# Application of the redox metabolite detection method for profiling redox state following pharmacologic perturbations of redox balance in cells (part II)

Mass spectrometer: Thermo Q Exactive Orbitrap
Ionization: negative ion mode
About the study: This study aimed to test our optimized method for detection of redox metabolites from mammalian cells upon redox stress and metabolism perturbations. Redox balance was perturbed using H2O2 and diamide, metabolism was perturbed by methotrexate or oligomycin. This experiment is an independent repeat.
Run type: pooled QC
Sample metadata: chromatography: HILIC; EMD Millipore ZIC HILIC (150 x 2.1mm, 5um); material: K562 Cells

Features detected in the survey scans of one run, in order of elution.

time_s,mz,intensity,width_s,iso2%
845,99.009,1.2e5,319,-
845,239.140,9.9e4,96,-
845,154.948,6.7e4,72,-
845,235.134,5.4e4,34,-
845,96.978,4.8e4,162,-
845,137.036,4.5e4,68,-
845,118.051,4.2e4,17,-
845,137.987,4.1e4,76,-
845,431.161,4.1e4,28,-
848,385.163,1.4e5,21,-
848,170.997,1.3e5,52,-
848,543.311,8.3e4,15,-
848,118.041,4.8e4,234,-
848,184.961,4.5e4,116,-
848,196.058,4.5e4,28,-
848,815.400,4.2e4,15,-
848,215.082,4.1e4,33,-
848,291.087,3.4e4,11,-
849,293.176,2.9e5,207,-
849,413.163,5.9e4,26,-
850,156.078,4.3e5,22,-
850,129.019,3.6e5,17,-
850,229.062,2.3e5,28,-
850,391.168,1.2e5,24,-
850,467.177,9.5e4,22,-
850,133.014,9.2e4,98,-
850,127.999,7.1e4,30,-
850,211.061,5.6e4,30,-
850,755.374,5.0e4,13,-
850,253.145,4.7e4,16,-
850,292.192,4.5e4,53,-
850,385.174,4.5e4,15,-
850,224.166,3.7e4,25,-
850,282.252,3.4e4,39,-
851,251.094,9.3e4,27,-
851,559.276,8.1e4,14,-
851,587.276,5.8e4,17,-
852,174.102,3.0e5,20,-
852,695.444,2.9e5,13,10
852,391.181,2.6e5,24,-
